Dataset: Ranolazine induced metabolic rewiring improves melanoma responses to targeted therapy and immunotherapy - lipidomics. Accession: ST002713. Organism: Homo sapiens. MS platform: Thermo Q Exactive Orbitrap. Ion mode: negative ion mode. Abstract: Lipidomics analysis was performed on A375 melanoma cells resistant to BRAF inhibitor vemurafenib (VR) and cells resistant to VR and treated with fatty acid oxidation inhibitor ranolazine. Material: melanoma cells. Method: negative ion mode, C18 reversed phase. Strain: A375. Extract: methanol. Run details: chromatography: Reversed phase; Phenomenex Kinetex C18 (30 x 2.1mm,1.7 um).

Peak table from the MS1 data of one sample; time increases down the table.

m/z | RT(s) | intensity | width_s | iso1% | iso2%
145.0498 | 235 | 3.3e4 | 3 | - | -
243.1240 | 236 | 1.5e5 | 92 | - | -
257.1034 | 236 | 1.4e5 | 104 | - | -
339.2007 | 236 | 1.4e5 | 63 | - | -
239.0779 | 236 | 1.4e5 | 65 | - | -
285.2077 | 236 | 1.1e5 | 64 | - | -
299.1143 | 236 | 8.2e4 | 64 | - | -
347.1719 | 236 | 7.9e4 | 75 | - | -
269.1401 | 236 | 6.6e4 | 70 | - | -
139.0755 | 236 | 6.2e4 | 66 | - | -
218.8765 | 236 | 6.1e4 | 20 | - | -
213.1131 | 236 | 5.9e4 | 68 | - | -
425.3282 | 236 | 5.6e4 | 61 | - | -
290.9696 | 236 | 5.5e4 | 16 | - | -
311.2235 | 236 | 5.5e4 | 64 | - | -
355.2135 | 236 | 5.2e4 | 62 | - | -
417.2506 | 236 | 5.2e4 | 66 | - | -
211.0975 | 236 | 5.1e4 | 66 | - | -
215.1652 | 236 | 5.0e4 | 63 | - | -
315.1094 | 236 | 5.0e4 | 62 | - | -
253.1813 | 236 | 5.0e4 | 61 | - | -
255.1607 | 236 | 4.9e4 | 61 | - | -
325.1667 | 236 | 4.8e4 | 64 | - | -
292.0621 | 236 | 4.6e4 | 6 | - | -
489.2348 | 236 | 4.5e4 | 59 | - | -
355.1407 | 236 | 4.5e4 | 59 | - | -
353.1994 | 236 | 4.5e4 | 61 | - | -
341.1248 | 236 | 4.5e4 | 60 | - | -
233.1032 | 236 | 4.5e4 | 63 | - | -
531.2816 | 236 | 4.4e4 | 60 | - | -
281.1398 | 236 | 4.2e4 | 62 | - | -
475.2198 | 236 | 3.9e4 | 14 | - | -
194.0491 | 236 | 3.6e4 | 17 | - | -
383.3176 | 236 | 3.6e4 | 57 | - | -
413.1571 | 236 | 3.5e4 | 3 | - | -
190.8590 | 236 | 3.5e4 | 13 | - | -
537.4902 | 236 | 3.2e4 | 10 | - | -
329.1612 | 236 | 1.7e5 | 105 | - | -
229.1082 | 236 | 1.2e5 | 96 | - | -
403.1981 | 236 | 9.7e4 | 111 | - | -
299.1870 | 236 | 9.4e4 | 84 | - | -
241.1447 | 236 | 7.8e4 | 133 | - | -
187.0608 | 236 | 7.4e4 | 67 | - | -
283.1922 | 236 | 7.3e4 | 71 | - | -
389.2192 | 236 | 6.7e4 | 65 | - | -
215.1288 | 236 | 6.5e4 | 66 | - | -
189.8611 | 236 | 6.4e4 | 18 | - | -
257.1763 | 236 | 6.3e4 | 64 | - | -
303.1455 | 236 | 6.1e4 | 60 | - | -
165.8368 | 236 | 6.0e4 | 30 | - | -
333.1926 | 236 | 5.5e4 | 64 | - | -
365.1646 | 236 | 5.3e4 | 63 | - | -
195.1024 | 236 | 5.1e4 | 63 | - | -
325.2391 | 236 | 5.0e4 | 56 | - | -
403.2347 | 236 | 4.5e4 | 59 | - | -
263.9505 | 236 | 4.5e4 | 19 | - | -
287.1870 | 236 | 4.4e4 | 65 | - | -
169.0500 | 236 | 4.2e4 | 61 | - | -
253.1086 | 236 | 4.0e4 | 61 | - | -
329.1760 | 236 | 3.7e4 | 52 | - | -
397.2603 | 236 | 3.1e4 | 3 | - | -
279.2337 | 236 | 3.1e4 | 4 | - | -
216.8804 | 237 | 1.1e5 | 20 | - | -
313.1663 | 237 | 1.1e5 | 104 | - | -
201.0766 | 237 | 1.1e5 | 70 | - | -
243.1604 | 237 | 1.0e5 | 112 | - | -
371.2081 | 237 | 8.9e4 | 108 | - | -
225.1133 | 237 | 8.4e4 | 80 | - | -
401.1825 | 237 | 8.3e4 | 109 | - | -
327.1457 | 237 | 8.1e4 | 70 | - | -
153.0913 | 237 | 7.4e4 | 70 | - | -
359.2083 | 237 | 6.9e4 | 76 | - | -
341.1613 | 237 | 6.7e4 | 69 | - | -
285.1714 | 237 | 6.4e4 | 71 | - | -
163.8397 | 237 | 6.4e4 | 29 | - | -
467.2873 | 237 | 6.1e4 | 63 | - | -
369.1926 | 237 | 6.0e4 | 66 | - | -
397.3331 | 237 | 5.8e4 | 59 | - | -
327.2184 | 237 | 5.8e4 | 65 | - | -
197.0817 | 237 | 5.7e4 | 65 | - | -
379.1985 | 237 | 5.0e4 | 61 | - | -
437.2406 | 237 | 4.9e4 | 61 | - | -
199.0610 | 237 | 4.6e4 | 59 | - | -
345.2290 | 237 | 4.4e4 | 58 | - | -
191.8580 | 237 | 4.4e4 | 20 | - | -
385.2604 | 237 | 4.3e4 | 59 | - | -
301.2026 | 237 | 4.1e4 | 58 | - | -
455.2660 | 237 | 4.0e4 | 18 | - | -
319.1770 | 237 | 4.0e4 | 60 | - | -
421.1876 | 237 | 3.8e4 | 3 | - | -
425.3647 | 237 | 3.7e4 | 57 | - | -
297.0988 | 237 | 3.6e4 | 9 | - | -
371.2447 | 237 | 3.6e4 | 51 | - | -
547.2765 | 237 | 3.5e4 | 6 | - | -
371.1359 | 237 | 3.2e4 | 8 | - | -
796.5564 | 237 | 3.1e4 | 4 | - | -
533.2617 | 237 | 3.0e4 | 4 | - | -
250.1454 | 237 | 2.9e4 | 5 | - | -
357.1925 | 237 | 1.6e5 | 125 | - | -
299.1505 | 237 | 1.5e5 | 97 | - | -
387.2032 | 237 | 1.3e5 | 107 | - | -
185.0815 | 237 | 1.1e5 | 92 | - | -
315.1818 | 237 | 1.0e5 | 110 | - | -
157.0499 | 237 | 9.8e4 | 78 | - | -
227.0926 | 237 | 9.8e4 | 70 | - | -
139.0061 | 237 | 9.6e4 | 70 | - | -
411.1579 | 237 | 9.6e4 | 17 | - | -
343.1769 | 237 | 9.4e4 | 79 | - | -
255.1243 | 237 | 9.3e4 | 107 | - | -
375.2032 | 237 | 8.4e4 | 75 | - | -
283.1558 | 237 | 8.2e4 | 69 | - | -
387.1671 | 237 | 7.6e4 | 113 | - | -
407.2664 | 237 | 6.7e4 | 64 | - | -
311.1508 | 237 | 5.9e4 | 64 | - | -
449.2407 | 237 | 5.7e4 | 57 | - | -
357.2291 | 237 | 5.3e4 | 64 | - | -
341.2704 | 237 | 5.2e4 | 56 | - | -
303.1820 | 237 | 5.1e4 | 63 | - | -
385.2241 | 237 | 5.0e4 | 68 | - | -
453.3959 | 237 | 4.9e4 | 64 | - | -
441.2504 | 237 | 4.7e4 | 59 | - | -
427.2341 | 237 | 4.6e4 | 64 | - | -
224.1293 | 237 | 4.4e4 | 36 | - | -
493.2669 | 237 | 4.4e4 | 59 | - | -
329.1977 | 237 | 4.4e4 | 59 | - | -
447.1352 | 237 | 4.3e4 | 54 | - | -
247.1190 | 237 | 4.2e4 | 56 | - | -
325.2020 | 237 | 4.2e4 | 57 | - | -
491.2877 | 237 | 4.1e4 | 61 | - | -
401.2553 | 237 | 3.9e4 | 59 | - | -
297.2077 | 237 | 3.5e4 | 16 | - | -
256.2004 | 237 | 3.3e4 | 10 | - | -
189.0401 | 237 | 3.3e4 | 12 | - | -
487.2926 | 237 | 3.2e4 | 3 | - | -
177.0916 | 237 | 3.1e4 | 58 | - | -
375.1821 | 237 | 2.9e4 | 3 | - | -
343.1406 | 237 | 8.2e4 | 84 | - | -
475.2558 | 237 | 7.2e4 | 69 | - | -
433.2455 | 237 | 6.7e4 | 67 | - | -
801.8452 | 237 | 6.3e4 | 5 | - | -
242.1765 | 237 | 5.9e4 | 37 | - | -
787.8295 | 237 | 5.8e4 | 8 | 78 | -
361.2242 | 237 | 4.9e4 | 63 | - | -
485.2765 | 237 | 4.6e4 | 47 | - | -
419.1937 | 237 | 4.5e4 | 53 | - | -
449.2952 | 237 | 4.3e4 | 34 | - | -
306.2018 | 237 | 4.1e4 | 59 | - | -
399.2759 | 237 | 4.1e4 | 56 | - | -
407.1944 | 237 | 3.8e4 | 7 | - | -
349.1876 | 237 | 3.7e4 | 54 | - | -
529.3024 | 237 | 3.4e4 | 12 | - | -
435.2614 | 237 | 3.3e4 | 2 | - | -
365.2675 | 237 | 3.1e4 | 2 | - | -
451.2568 | 237 | 2.9e4 | 3 | - | -
228.1242 | 238 | 6.5e4 | 41 | - | -
399.2396 | 238 | 5.9e4 | 64 | - | -
471.2240 | 238 | 4.4e4 | 59 | - | -
529.2648 | 238 | 3.6e4 | 23 | - | -
383.2085 | 239 | 4.0e4 | 59 | - | -
178.0981 | 239 | 3.5e4 | 17 | - | -
802.8479 | 239 | 3.4e4 | 3 | - | -
227.1288 | 239 | 8.8e4 | 135 | - | -
329.2888 | 239 | 7.8e4 | 50 | - | -
287.1507 | 239 | 7.4e4 | 71 | - | -
239.1292 | 239 | 5.3e4 | 65 | - | -
293.1800 | 239 | 5.1e4 | 62 | - | -
399.1667 | 239 | 4.2e4 | 60 | - | -
397.1877 | 239 | 4.1e4 | 58 | - | -
475.2924 | 239 | 3.8e4 | 50 | - | -
151.0505 | 239 | 3.2e4 | 16 | - | -
327.1819 | 239 | 6.4e4 | 69 | - | -
373.2240 | 239 | 5.2e4 | 62 | - | -
312.1728 | 239 | 5.0e4 | 57 | - | -
441.2138 | 239 | 3.9e4 | 56 | - | -
463.2567 | 239 | 3.7e4 | 9 | - | -
257.2128 | 239 | 3.4e4 | 20 | - | -
493.5001 | 239 | 3.4e4 | 5 | - | -
441.3231 | 239 | 2.8e4 | 2 | - | -
311.1147 | 240 | 3.9e4 | 9 | - | -
261.1350 | 240 | 3.2e4 | 22 | - | -
214.1084 | 240 | 3.2e4 | 11 | - | -
285.0986 | 240 | 6.4e4 | 66 | - | -
353.2706 | 240 | 3.4e4 | 27 | - | -
345.1926 | 240 | 5.3e4 | 60 | - | -
297.1714 | 240 | 4.3e4 | 59 | - | -
369.2654 | 240 | 3.9e4 | 58 | - | -
419.2663 | 240 | 3.4e4 | 3 | - | -
301.0936 | 240 | 3.4e4 | 6 | - | -
844.8952 | 240 | 3.3e4 | 3 | - | -
421.2099 | 240 | 3.2e4 | 11 | - | -
830.8801 | 240 | 3.1e4 | 5 | - | -
417.1927 | 240 | 2.9e4 | 3 | - | -
503.2876 | 241 | 4.9e4 | 60 | - | -
1054.0917 | 241 | 3.5e4 | 4 | - | -
327.1094 | 241 | 3.1e4 | 3 | - | -
192.1027 | 241 | 3.1e4 | 9 | - | -
209.9490 | 241 | 6.9e4 | 20 | - | -
305.1614 | 241 | 5.4e4 | 64 | - | -
435.2247 | 241 | 4.3e4 | 59 | - | -
329.2341 | 241 | 3.6e4 | 55 | - | -
